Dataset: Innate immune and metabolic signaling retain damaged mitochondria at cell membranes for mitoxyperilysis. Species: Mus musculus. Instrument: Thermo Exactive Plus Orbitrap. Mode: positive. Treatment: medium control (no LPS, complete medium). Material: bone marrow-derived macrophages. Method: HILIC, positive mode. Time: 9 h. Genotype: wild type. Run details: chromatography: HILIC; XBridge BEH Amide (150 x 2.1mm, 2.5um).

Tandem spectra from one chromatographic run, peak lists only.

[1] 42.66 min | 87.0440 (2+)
50.947	2
57.452	2
59.049	16
59.061	2
64.110	2
69.034	8
70.065	55
87.044	100
89.435	2
89.569	2

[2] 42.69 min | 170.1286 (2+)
59.061	6
68.050	7
70.065	14
92.049	6
93.057	7
111.092	100
112.076	4
170.129	9

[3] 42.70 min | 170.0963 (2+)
59.061	6
68.050	9
70.065	14
92.049	6
93.057	6
111.092	100
112.076	4
170.096	74

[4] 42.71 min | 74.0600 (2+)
56.050	7
57.034	10
74.060	100

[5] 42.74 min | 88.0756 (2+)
53.039	1
56.050	1
60.045	1
70.065	34
71.049	2
72.998	3
88.076	100

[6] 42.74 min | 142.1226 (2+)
55.055	40
57.070	100
59.061	6
60.045	10
83.086	10
100.087	6
100.112	3
101.096	6
114.091	4
142.123	26

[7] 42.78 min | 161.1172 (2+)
57.070	8
87.044	100
91.623	7
93.070	7
105.070	9
119.086	12
133.065	12
133.101	12
172.330	7
176.067	7

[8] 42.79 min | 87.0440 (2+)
53.277	2
59.049	12
60.371	2
60.949	2
69.034	8
70.065	40
87.044	100
91.622	4
97.850	2
101.005	2

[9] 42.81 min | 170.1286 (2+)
59.061	6
68.050	9
70.065	16
92.049	5
93.057	5
111.092	100
112.076	4
170.129	10

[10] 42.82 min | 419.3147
57.070	54
71.086	100
85.101	48
149.023	94

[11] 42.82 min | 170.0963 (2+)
59.061	7
68.050	7
70.065	16
92.049	5
93.057	5
111.092	100
112.076	4
170.097	71

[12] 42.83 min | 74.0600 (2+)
56.050	6
57.034	10
74.060	100

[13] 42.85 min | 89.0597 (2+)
52.001	2
52.898	3
58.029	14
71.069	4
72.044	10
78.528	3
89.060	100
92.216	2
99.249	3
103.923	3

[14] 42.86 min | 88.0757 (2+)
53.039	1
56.050	1
60.045	2
70.065	37
71.049	2
72.998	4
88.076	100

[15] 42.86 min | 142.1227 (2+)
55.055	37
57.070	100
59.049	2
59.061	3
60.045	10
83.086	9
100.087	2
101.096	10
114.091	3
142.123	19

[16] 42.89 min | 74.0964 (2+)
56.050	1
57.034	3
74.096	100

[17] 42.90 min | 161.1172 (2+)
55.055	8
57.070	9
59.049	7
80.389	6
87.044	100
119.086	7
133.065	8
145.843	6
157.629	7
176.818	7

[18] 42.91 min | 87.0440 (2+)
53.425	2
54.691	2
59.049	18
69.034	2
70.065	35
74.696	2
77.928	2
87.044	100
88.959	2
92.930	2

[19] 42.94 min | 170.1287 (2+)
59.061	6
68.050	8
70.065	15
92.049	6
93.057	6
111.092	100
112.076	4
170.129	9

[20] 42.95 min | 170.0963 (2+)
59.061	7
68.050	8
70.065	15
92.050	7
93.057	6
111.092	100
112.076	4
170.097	77

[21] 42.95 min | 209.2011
191.154	1
209.201	100

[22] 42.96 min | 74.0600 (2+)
56.050	9
57.034	14
74.060	100

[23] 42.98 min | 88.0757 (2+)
53.039	1
56.050	1
60.045	2
70.065	37
71.049	2
72.998	4
88.076	100

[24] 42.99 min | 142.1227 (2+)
55.055	41
57.070	100
59.061	7
60.045	13
83.086	12
98.097	2
100.087	5
101.096	7
114.092	3
142.123	19

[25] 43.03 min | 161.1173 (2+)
83.690	8
87.044	100
103.258	8
105.070	13
114.892	8
119.086	11
124.114	8
130.577	8
133.065	17
157.054	8

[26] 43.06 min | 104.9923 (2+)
67.242	25
80.833	24
81.767	25
87.044	41
91.622	100
95.049	91
109.141	24
115.462	24
120.767	23
123.388	25

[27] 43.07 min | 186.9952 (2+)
55.055	2
67.054	2
81.070	3
83.086	32
88.022	100
91.622	6
104.992	5
105.048	5
109.101	3
142.069	2

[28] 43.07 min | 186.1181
65.002	22
84.045	22
91.118	26
93.057	25
104.905	23
116.107	38
126.055	37
144.066	30
186.119	100

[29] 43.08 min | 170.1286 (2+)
59.061	7
68.050	9
70.065	17
92.050	8
93.057	6
111.092	100
112.076	4
170.129	9

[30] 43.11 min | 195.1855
137.096	1
195.186	100

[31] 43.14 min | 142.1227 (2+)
55.055	39
57.070	100
59.061	5
60.045	14
83.086	13
84.081	2
100.087	9
101.096	5
114.091	2
142.123	17

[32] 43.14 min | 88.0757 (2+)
56.050	1
60.045	2
70.065	34
71.049	2
72.998	5
88.076	100

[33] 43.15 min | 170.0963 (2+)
59.061	6
68.050	9
70.065	16
92.049	6
93.057	6
111.092	100
112.076	4
128.118	1
170.096	72

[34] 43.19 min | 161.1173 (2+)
57.070	12
74.781	9
87.044	100
98.712	9
105.359	9
119.086	15
121.473	9
133.065	35
154.282	9
159.346	9

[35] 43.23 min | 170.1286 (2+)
59.061	7
68.050	8
70.065	15
92.049	6
93.057	6
111.092	100
112.076	4
170.129	10

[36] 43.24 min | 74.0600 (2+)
56.050	6
57.034	10
74.060	100

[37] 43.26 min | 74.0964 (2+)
56.050	2
57.034	3
74.096	100

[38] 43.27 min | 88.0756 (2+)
53.039	1
56.050	2
60.045	2
70.065	33
71.049	2
72.998	4
88.076	100

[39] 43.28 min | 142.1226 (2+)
55.055	45
57.070	100
59.049	3
59.061	9
60.045	14
83.085	12
100.087	9
101.096	8
119.019	3
142.123	18

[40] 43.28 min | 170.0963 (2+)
59.061	5
68.050	7
70.065	16
92.049	6
93.057	7
111.092	100
112.076	4
170.096	77

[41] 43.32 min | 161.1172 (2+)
57.070	11
59.833	7
63.373	7
79.325	7
81.957	6
87.044	100
105.070	9
119.086	14
133.101	15
169.273	7

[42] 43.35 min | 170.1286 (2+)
59.061	6
68.050	8
70.065	15
92.049	7
93.057	7
111.092	100
112.076	3
170.129	10

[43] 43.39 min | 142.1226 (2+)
55.055	38
57.070	100
59.061	6
60.045	14
83.086	11
100.051	2
100.087	8
101.096	6
114.092	2
142.123	14

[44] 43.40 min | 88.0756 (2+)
56.050	1
60.045	2
70.065	35
71.049	1
72.998	5
88.076	100

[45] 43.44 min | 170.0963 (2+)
59.061	6
68.050	8
70.065	15
92.049	7
93.057	7
111.092	100
112.076	4
170.096	81

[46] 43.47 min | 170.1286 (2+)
59.061	6
68.050	8
70.065	16
92.050	6
93.057	7
111.092	100
112.076	4
170.129	8

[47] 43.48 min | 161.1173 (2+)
57.070	9
87.044	100
88.190	9
105.070	13
119.086	30
122.701	8
128.806	9
133.065	9
137.883	8
145.880	8

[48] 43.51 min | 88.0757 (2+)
53.039	1
56.050	2
60.045	2
70.065	31
71.049	2
72.998	5
88.076	100
91.620	1
91.623	1

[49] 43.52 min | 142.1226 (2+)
55.055	43
57.070	100
59.049	2
59.061	8
60.045	10
83.086	10
100.087	9
101.096	9
114.092	3
142.123	14

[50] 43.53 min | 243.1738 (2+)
119.086	4
147.081	4
155.086	4
161.096	4
169.101	10
173.096	5
173.133	4
183.117	7
225.164	17
243.174	100

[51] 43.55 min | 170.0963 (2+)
59.061	6
68.050	8
70.065	16
92.049	7
93.057	7
111.092	100
112.076	5
170.096	86

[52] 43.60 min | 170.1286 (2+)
59.061	7
68.050	9
70.065	16
92.049	6
93.057	7
111.092	100
112.076	4
170.129	10

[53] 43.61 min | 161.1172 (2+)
57.070	11
59.049	9
87.044	100
104.826	7
119.086	12
130.372	8
133.101	15
143.974	7
155.273	8
175.799	8

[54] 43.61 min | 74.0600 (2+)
56.050	8
57.034	10
74.060	100

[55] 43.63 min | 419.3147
57.070	50
71.086	100
85.101	47
149.023	84

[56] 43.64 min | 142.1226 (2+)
55.055	40
57.070	100
59.049	3
59.061	7
60.045	14
83.085	12
100.087	9
101.096	5
114.092	2
142.123	16

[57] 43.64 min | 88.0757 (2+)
56.050	2
60.045	2
70.065	35
71.049	1
72.998	4
88.076	100

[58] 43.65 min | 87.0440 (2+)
58.556	2
59.049	18
59.061	3
61.307	2
63.568	2
69.034	3
70.065	21
73.003	2
87.044	100
96.818	2

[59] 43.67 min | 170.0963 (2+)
59.061	7
68.050	8
70.065	18
92.050	6
93.057	6
111.092	100
112.076	4
170.097	82

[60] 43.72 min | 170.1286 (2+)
59.061	7
68.050	6
70.065	15
92.049	8
93.057	7
111.092	100
112.076	4
170.129	8
